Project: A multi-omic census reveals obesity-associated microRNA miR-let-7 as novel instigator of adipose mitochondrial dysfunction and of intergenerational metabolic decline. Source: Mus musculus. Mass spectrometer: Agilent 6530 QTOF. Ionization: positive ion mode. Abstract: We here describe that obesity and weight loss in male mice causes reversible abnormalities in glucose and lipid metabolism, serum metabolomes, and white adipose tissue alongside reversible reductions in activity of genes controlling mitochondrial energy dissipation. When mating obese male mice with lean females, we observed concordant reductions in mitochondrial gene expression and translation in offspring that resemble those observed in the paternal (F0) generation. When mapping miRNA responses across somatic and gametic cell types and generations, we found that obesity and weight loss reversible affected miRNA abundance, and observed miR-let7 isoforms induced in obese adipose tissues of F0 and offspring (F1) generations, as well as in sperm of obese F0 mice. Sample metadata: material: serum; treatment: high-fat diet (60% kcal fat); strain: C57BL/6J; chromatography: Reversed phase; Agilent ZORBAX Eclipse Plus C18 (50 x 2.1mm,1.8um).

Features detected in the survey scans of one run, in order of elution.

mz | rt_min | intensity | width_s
144.059 | 2.47 | 7.3e2 | 3
116.976 | 2.48 | 1.4e3 | 29
130.045 | 2.48 | 9.6e2 | 7
230.101 | 2.48 | 7.5e2 | 4
259.127 | 2.49 | 2.7e3 | 3
184.987 | 2.49 | 7.9e2 | 5
241.153 | 2.49 | 6.9e2 | 2
171.995 | 2.50 | 6.7e2 | 6
315.999 | 2.50 | 2.6e3 | 3
159.003 | 2.50 | 1.3e3 | 4
195.994 | 2.51 | 1.1e3 | 7
183.984 | 2.51 | 9.5e2 | 3
162.111 | 2.51 | 7.6e2 | 7
142.961 | 2.52 | 9.8e2 | 11
257.966 | 2.52 | 9.5e2 | 3
61.038 | 2.52 | 9.0e2 | 8
348.178 | 2.52 | 1.1e3 | 4
131.070 | 2.52 | 1.0e3 | 3
149.988 | 2.52 | 9.1e2 | 4
194.119 | 2.52 | 9.0e2 | 4
224.124 | 2.53 | 8.9e2 | 1
469.103 | 2.53 | 1.2e3 | 4
203.036 | 2.54 | 1.9e3 | 3
102.125 | 2.54 | 7.4e2 | 3
103.039 | 2.54 | 3.1e3 | 3
144.064 | 2.54 | 2.6e3 | 4
209.040 | 2.54 | 1.8e3 | 2
166.079 | 2.54 | 1.0e3 | 3
147.068 | 2.55 | 3.6e3 | 3
249.029 | 2.55 | 1.1e3 | 3
389.127 | 2.55 | 9.7e2 | 4
119.071 | 2.55 | 3.8e3 | 3
91.505 | 2.55 | 7.6e2 | 4
87.045 | 2.56 | 1.3e3 | 3
45.034 | 2.57 | 1.4e3 | 3
116.977 | 2.57 | 1.2e3 | 11
235.048 | 2.57 | 2.2e3 | 2
95.027 | 2.57 | 8.6e2 | 2
196.153 | 2.57 | 8.1e2 | 4
184.983 | 2.58 | 9.1e2 | 5
181.987 | 2.58 | 7.9e2 | 7
271.092 | 2.58 | 1.2e3 | 2
72.937 | 2.58 | 9.6e2 | 4
153.101 | 2.58 | 6.7e2 | 2
263.165 | 2.59 | 1.0e3 | 4
142.960 | 2.60 | 1.2e3 | 6
223.992 | 2.60 | 1.0e3 | 6
293.073 | 2.60 | 9.1e2 | 5
123.056 | 2.60 | 8.3e2 | 10
169.048 | 2.60 | 7.3e2 | 4
249.145 | 2.61 | 1.5e3 | 4
180.990 | 2.61 | 9.0e2 | 15
230.102 | 2.62 | 1.2e3 | 3
183.990 | 2.62 | 7.5e2 | 4
419.316 | 2.62 | 7.0e2 | 9
140.068 | 2.63 | 3.0e3 | 5
257.970 | 2.63 | 8.7e2 | 3
149.989 | 2.63 | 8.6e2 | 3
195.996 | 2.63 | 8.4e2 | 4
109.075 | 2.63 | 8.2e2 | 11
119.083 | 2.63 | 7.2e2 | 2
154.968 | 2.64 | 1.3e3 | 15
224.131 | 2.64 | 8.4e2 | 5
152.025 | 2.64 | 7.8e2 | 3
195.992 | 2.64 | 7.8e2 | 5
223.988 | 2.65 | 1.2e3 | 2
90.009 | 2.65 | 7.8e2 | 6
182.091 | 2.65 | 7.7e2 | 5
136.050 | 2.65 | 1.6e3 | 4
130.966 | 2.65 | 8.6e2 | 7
159.970 | 2.65 | 7.4e2 | 6
128.070 | 2.65 | 6.7e2 | 8
194.118 | 2.66 | 1.0e3 | 7
249.141 | 2.66 | 9.7e2 | 3
124.088 | 2.66 | 8.5e2 | 3
179.990 | 2.66 | 3.1e3 | 65
209.091 | 2.66 | 9.4e2 | 3
146.073 | 2.66 | 7.5e2 | 5
224.128 | 2.67 | 1.2e3 | 2
96.962 | 2.67 | 7.8e2 | 2
140.961 | 2.68 | 9.5e2 | 16
116.071 | 2.68 | 1.0e3 | 37
146.077 | 2.68 | 6.9e2 | 1
924.014 | 2.70 | 1.9e3 | 14
130.008 | 2.70 | 3.2e3 | 83
42.035 | 2.70 | 2.7e3 | 4
43.055 | 2.71 | 3.4e3 | 4
201.006 | 2.71 | 8.2e2 | 4
84.081 | 2.71 | 3.9e3 | 4
61.065 | 2.71 | 1.7e3 | 5
327.191 | 2.71 | 1.3e3 | 5
182.085 | 2.71 | 7.3e2 | 5
117.057 | 2.71 | 7.2e2 | 7
290.160 | 2.72 | 2.7e3 | 1
142.060 | 2.72 | 1.3e3 | 6
199.085 | 2.72 | 8.0e2 | 5
277.025 | 2.72 | 7.7e2 | 4
149.988 | 2.72 | 7.6e2 | 9
418.122 | 2.73 | 1.2e3 | 8
181.989 | 2.73 | 8.4e2 | 3
198.001 | 2.73 | 6.9e2 | 3
193.098 | 2.73 | 1.0e3 | 4
98.984 | 2.74 | 1.7e3 | 45
159.067 | 2.74 | 1.2e3 | 5
142.057 | 2.74 | 1.2e3 | 7
115.056 | 2.74 | 1.2e3 | 4
101.079 | 2.74 | 1.1e3 | 17
133.059 | 2.74 | 1.0e3 | 4
148.075 | 2.74 | 8.7e2 | 4
183.991 | 2.74 | 8.6e2 | 3
221.092 | 2.74 | 1.6e3 | 6
145.046 | 2.75 | 1.7e3 | 2
193.928 | 2.75 | 7.4e2 | 13
290.161 | 2.75 | 3.1e3 | 4
184.984 | 2.75 | 7.4e2 | 2
351.182 | 2.75 | 7.2e2 | 5
416.122 | 2.76 | 1.8e3 | 8
183.987 | 2.76 | 1.1e3 | 4
257.967 | 2.76 | 9.1e2 | 7
142.962 | 2.76 | 1.2e3 | 14
115.062 | 2.76 | 9.6e2 | 3
174.953 | 2.76 | 9.1e2 | 7
159.969 | 2.77 | 8.0e2 | 10
239.022 | 2.78 | 7.0e2 | 7
119.087 | 2.78 | 6.9e2 | 9
110.011 | 2.79 | 1.5e3 | 27
197.997 | 2.79 | 9.3e2 | 6
127.040 | 2.79 | 7.8e2 | 3
119.092 | 2.79 | 7.2e2 | 3
263.075 | 2.79 | 1.2e3 | 14
230.099 | 2.79 | 8.0e2 | 2
116.975 | 2.80 | 1.3e3 | 3
144.054 | 2.80 | 7.5e2 | 5
108.961 | 2.80 | 7.1e2 | 17
103.038 | 2.80 | 8.6e2 | 4
195.996 | 2.81 | 9.1e2 | 2
154.968 | 2.81 | 1.3e3 | 11
203.049 | 2.81 | 1.0e3 | 3
128.072 | 2.81 | 8.3e2 | 2
113.962 | 2.82 | 8.9e2 | 9
419.316 | 2.82 | 8.9e2 | 10
183.990 | 2.82 | 8.3e2 | 5
184.984 | 2.83 | 9.6e2 | 2
130.968 | 2.84 | 9.3e2 | 11
194.120 | 2.84 | 7.6e2 | 2
138.963 | 2.84 | 7.5e2 | 4
148.096 | 2.84 | 1.8e3 | 4
223.990 | 2.84 | 1.2e3 | 12
151.037 | 2.84 | 9.5e2 | 3
144.059 | 2.84 | 8.2e2 | 2
102.126 | 2.84 | 7.2e2 | 18
84.960 | 2.85 | 1.3e3 | 12
203.052 | 2.85 | 9.1e2 | 3
195.993 | 2.85 | 1.2e3 | 8
181.988 | 2.85 | 8.0e2 | 10
152.022 | 2.85 | 7.0e2 | 4
102.090 | 2.86 | 1.1e3 | 7
146.075 | 2.86 | 8.2e2 | 5
128.068 | 2.86 | 7.7e2 | 5
140.963 | 2.86 | 6.9e2 | 12
158.962 | 2.86 | 3.7e3 | 67
257.969 | 2.87 | 8.0e2 | 6
142.962 | 2.88 | 1.2e3 | 2
101.079 | 2.88 | 8.7e2 | 4
88.508 | 2.89 | 8.1e2 | 4
959.969 | 2.89 | 8.0e2 | 5
207.988 | 2.90 | 7.8e2 | 3
139.964 | 2.91 | 1.3e3 | 10
249.120 | 2.91 | 1.1e3 | 4
223.108 | 2.91 | 8.1e2 | 4
195.997 | 2.91 | 1.1e3 | 4
115.041 | 2.92 | 2.1e3 | 5
139.967 | 2.92 | 9.1e2 | 5
223.103 | 2.92 | 8.5e2 | 4
183.104 | 2.92 | 7.7e2 | 3
142.959 | 2.92 | 8.3e2 | 2
227.994 | 2.93 | 1.8e3 | 4
87.045 | 2.93 | 1.5e3 | 4
203.011 | 2.93 | 9.2e2 | 3
959.954 | 2.93 | 8.3e2 | 2
263.079 | 2.93 | 9.7e2 | 4
161.077 | 2.93 | 9.2e2 | 3
108.961 | 2.93 | 7.1e2 | 4
340.157 | 2.94 | 1.5e3 | 9
178.120 | 2.95 | 1.4e3 | 13
127.037 | 2.95 | 7.8e2 | 5
117.054 | 2.95 | 6.9e2 | 8
183.988 | 2.95 | 9.4e2 | 20
99.044 | 2.96 | 1.3e3 | 5
186.074 | 2.96 | 1.1e3 | 13
180.990 | 2.96 | 1.0e3 | 16
223.988 | 2.96 | 1.2e3 | 6
203.051 | 2.96 | 9.4e2 | 13
136.051 | 2.97 | 2.0e3 | 16
156.043 | 2.97 | 1.4e3 | 14
194.117 | 2.97 | 1.2e3 | 11
147.074 | 2.98 | 8.0e2 | 3
184.983 | 2.98 | 1.0e3 | 8
116.070 | 2.98 | 9.4e2 | 3
217.153 | 2.99 | 1.5e3 | 5
149.985 | 2.99 | 9.2e2 | 15
146.070 | 2.99 | 6.9e2 | 3
151.035 | 3.00 | 1.1e3 | 13
103.039 | 3.00 | 1.2e3 | 29
128.071 | 3.00 | 7.1e2 | 3
217.156 | 3.01 | 1.2e3 | 2
181.987 | 3.01 | 9.3e2 | 3
90.008 | 3.01 | 7.7e2 | 7
184.986 | 3.01 | 8.8e2 | 3
140.964 | 3.02 | 9.0e2 | 6
113.964 | 3.02 | 7.4e2 | 13
146.076 | 3.03 | 8.8e2 | 5
279.133 | 3.03 | 1.6e3 | 6
923.257 | 3.03 | 7.5e2 | 2
153.041 | 3.04 | 4.0e3 | 3
159.965 | 3.04 | 1.2e3 | 3
307.066 | 3.05 | 1.6e3 | 3
348.162 | 3.05 | 9.7e2 | 4
253.028 | 3.05 | 1.2e3 | 6
130.966 | 3.05 | 1.2e3 | 23
101.078 | 3.05 | 9.8e2 | 8
184.054 | 3.05 | 9.4e2 | 7
174.955 | 3.05 | 8.1e2 | 9
181.989 | 3.05 | 7.7e2 | 2
340.160 | 3.06 | 1.0e3 | 10
151.033 | 3.06 | 1.0e3 | 3
211.999 | 3.07 | 9.2e2 | 3
177.101 | 3.07 | 1.7e3 | 3
101.081 | 3.07 | 8.0e2 | 3
61.038 | 3.08 | 8.8e2 | 17
142.054 | 3.08 | 7.5e2 | 5
151.037 | 3.08 | 9.8e2 | 3
109.075 | 3.08 | 9.7e2 | 21
184.984 | 3.08 | 8.2e2 | 4
223.991 | 3.09 | 1.4e3 | 30
180.990 | 3.09 | 9.6e2 | 15
181.985 | 3.09 | 8.2e2 | 2
136.052 | 3.09 | 1.7e3 | 5
263.075 | 3.09 | 1.2e3 | 7
123.053 | 3.09 | 9.0e2 | 3
147.078 | 3.09 | 8.5e2 | 3
152.024 | 3.10 | 8.7e2 | 3
190.102 | 3.12 | 1.1e3 | 2
142.961 | 3.12 | 1.2e3 | 9
130.044 | 3.12 | 8.9e2 | 6
197.998 | 3.12 | 7.3e2 | 10
152.029 | 3.12 | 6.9e2 | 2
181.987 | 3.13 | 1.1e3 | 5
61.008 | 3.14 | 2.4e3 | 79
159.002 | 3.14 | 1.3e3 | 4
123.057 | 3.14 | 7.6e2 | 4
61.039 | 3.14 | 6.9e2 | 3
194.118 | 3.14 | 9.4e2 | 11
419.313 | 3.15 | 8.6e2 | 8
257.969 | 3.15 | 7.9e2 | 17
97.969 | 3.16 | 3.0e3 | 82
323.069 | 3.16 | 1.1e3 | 3
234.948 | 3.16 | 7.4e2 | 3
147.074 | 3.16 | 8.1e2 | 10
140.964 | 3.16 | 8.0e2 | 2
89.007 | 3.16 | 7.0e2 | 3
173.079 | 3.17 | 8.8e2 | 11
116.070 | 3.18 | 1.0e3 | 7
110.010 | 3.18 | 1.5e3 | 33
124.087 | 3.18 | 1.2e3 | 31
207.985 | 3.18 | 1.0e3 | 46
61.037 | 3.18 | 7.5e2 | 5
159.971 | 3.19 | 6.8e2 | 2
151.036 | 3.19 | 1.1e3 | 23
138.963 | 3.19 | 7.7e2 | 10
72.938 | 3.19 | 7.2e2 | 18
185.034 | 3.19 | 7.1e2 | 3
156.044 | 3.20 | 1.7e3 | 10
142.055 | 3.20 | 8.0e2 | 7
145.050 | 3.21 | 1.7e3 | 3
176.127 | 3.21 | 1.6e3 | 4
195.994 | 3.21 | 1.4e3 | 22
234.028 | 3.21 | 1.2e3 | 4
128.070 | 3.21 | 7.3e2 | 3
142.963 | 3.22 | 1.3e3 | 11
124.085 | 3.22 | 9.7e2 | 4
160.102 | 3.22 | 7.2e2 | 2
145.048 | 3.22 | 1.8e3 | 12
113.964 | 3.22 | 7.2e2 | 11
158.964 | 3.23 | 3.6e3 | 2
146.073 | 3.23 | 1.0e3 | 11
160.076 | 3.23 | 1.0e3 | 3
186.078 | 3.23 | 7.2e2 | 4
207.984 | 3.23 | 1.0e3 | 4
167.013 | 3.24 | 1.7e3 | 56
959.964 | 3.24 | 1.0e3 | 24
180.993 | 3.24 | 7.8e2 | 3
102.129 | 3.24 | 6.8e2 | 2
139.966 | 3.25 | 1.3e3 | 14
263.077 | 3.25 | 1.3e3 | 8
149.987 | 3.26 | 1.0e3 | 18
149.952 | 3.26 | 6.8e2 | 7
203.053 | 3.27 | 9.5e2 | 17
89.007 | 3.27 | 7.0e2 | 3
193.932 | 3.27 | 7.1e2 | 7
194.120 | 3.28 | 1.2e3 | 6
340.158 | 3.28 | 7.1e2 | 8
154.971 | 3.28 | 9.6e2 | 3
84.962 | 3.28 | 8.4e2 | 3
224.128 | 3.29 | 1.5e3 | 26
245.149 | 3.29 | 9.0e2 | 17
160.074 | 3.29 | 8.7e2 | 4
269.112 | 3.29 | 8.1e2 | 4
655.168 | 3.30 | 2.4e3 | 4
186.074 | 3.30 | 9.5e2 | 9
136.051 | 3.31 | 2.1e3 | 10
180.991 | 3.31 | 9.8e2 | 5
207.987 | 3.32 | 1.1e3 | 10
56.943 | 3.32 | 6.7e2 | 2
144.062 | 3.32 | 1.6e3 | 6
90.508 | 3.32 | 1.4e3 | 8
158.962 | 3.33 | 3.7e3 | 15
146.072 | 3.33 | 1.2e3 | 5
177.102 | 3.33 | 1.0e3 | 5
128.069 | 3.33 | 7.2e2 | 5
184.986 | 3.34 | 1.2e3 | 8
90.008 | 3.34 | 1.1e3 | 2
152.023 | 3.34 | 1.0e3 | 10
159.968 | 3.34 | 1.0e3 | 17
257.968 | 3.34 | 9.4e2 | 9
419.314 | 3.34 | 8.3e2 | 11
96.962 | 3.35 | 9.5e2 | 20
336.069 | 3.36 | 1.8e3 | 3
177.107 | 3.36 | 6.9e2 | 6
192.066 | 3.37 | 1.7e3 | 3
298.114 | 3.37 | 1.4e3 | 3
245.149 | 3.37 | 1.2e3 | 3
173.077 | 3.37 | 8.8e2 | 6
433.157 | 3.37 | 8.6e2 | 4
142.055 | 3.37 | 7.3e2 | 4
320.097 | 3.37 | 4.3e3 | 3
146.074 | 3.37 | 1.3e3 | 5
154.968 | 3.37 | 1.3e3 | 7
131.930 | 3.37 | 9.8e2 | 16
236.938 | 3.38 | 7.3e2 | 4
181.986 | 3.38 | 8.2e2 | 2
100.156 | 3.38 | 8.0e2 | 2
371.694 | 3.38 | 7.2e2 | 2
924.014 | 3.39 | 2.1e3 | 72
166.083 | 3.39 | 1.4e3 | 2
336.074 | 3.39 | 1.1e3 | 2
263.080 | 3.39 | 8.2e2 | 2
61.036 | 3.39 | 7.0e2 | 3
124.089 | 3.39 | 9.3e2 | 2
156.044 | 3.40 | 2.0e3 | 16
139.963 | 3.40 | 1.2e3 | 6
159.004 | 3.40 | 1.4e3 | 9
60.046 | 3.40 | 1.3e3 | 16
342.192 | 3.40 | 8.8e2 | 3
81.521 | 3.41 | 3.3e3 | 71
142.959 | 3.41 | 1.1e3 | 4
203.051 | 3.41 | 8.6e2 | 5
103.040 | 3.41 | 7.9e2 | 6
140.068 | 3.41 | 3.9e3 | 38
186.076 | 3.41 | 7.6e2 | 23
145.046 | 3.43 | 1.6e3 | 4
263.076 | 3.43 | 1.1e3 | 3
184.986 | 3.43 | 1.0e3 | 7
108.962 | 3.43 | 7.5e2 | 4
138.966 | 3.43 | 6.8e2 | 6
136.051 | 3.43 | 2.0e3 | 5
207.984 | 3.43 | 9.4e2 | 5
198.000 | 3.43 | 8.6e2 | 3
102.128 | 3.43 | 8.4e2 | 7
944.991 | 3.43 | 7.8e2 | 14
154.969 | 3.44 | 9.8e2 | 4
180.990 | 3.44 | 1.0e3 | 10
332.134 | 3.44 | 6.8e2 | 2
173.080 | 3.45 | 1.2e3 | 3
257.968 | 3.45 | 8.2e2 | 5
194.118 | 3.45 | 2.6e3 | 6
90.007 | 3.45 | 7.8e2 | 5
42.034 | 3.46 | 8.3e2 | 16
100.156 | 3.46 | 1.0e3 | 5
96.961 | 3.46 | 7.2e2 | 6
183.987 | 3.47 | 1.0e3 | 16
149.984 | 3.47 | 6.7e2 | 2
392.166 | 3.48 | 1.6e3 | 2
263.077 | 3.48 | 9.0e2 | 3
378.133 | 3.49 | 1.8e3 | 2
250.040 | 3.49 | 1.6e3 | 3
527.203 | 3.49 | 7.9e2 | 3
385.085 | 3.49 | 2.9e3 | 3
266.012 | 3.50 | 3.2e3 | 4
210.051 | 3.50 | 2.6e3 | 3
369.111 | 3.50 | 1.4e3 | 3
520.203 | 3.50 | 1.3e3 | 2
594.128 | 3.50 | 1.3e3 | 3
781.186 | 3.50 | 8.4e2 | 3
550.164 | 3.50 | 3.1e3 | 2
534.189 | 3.50 | 1.9e3 | 3
572.145 | 3.50 | 1.8e3 | 3
79.055 | 3.50 | 1.6e3 | 2
247.112 | 3.50 | 1.2e3 | 2
148.078 | 3.50 | 1.2e3 | 2
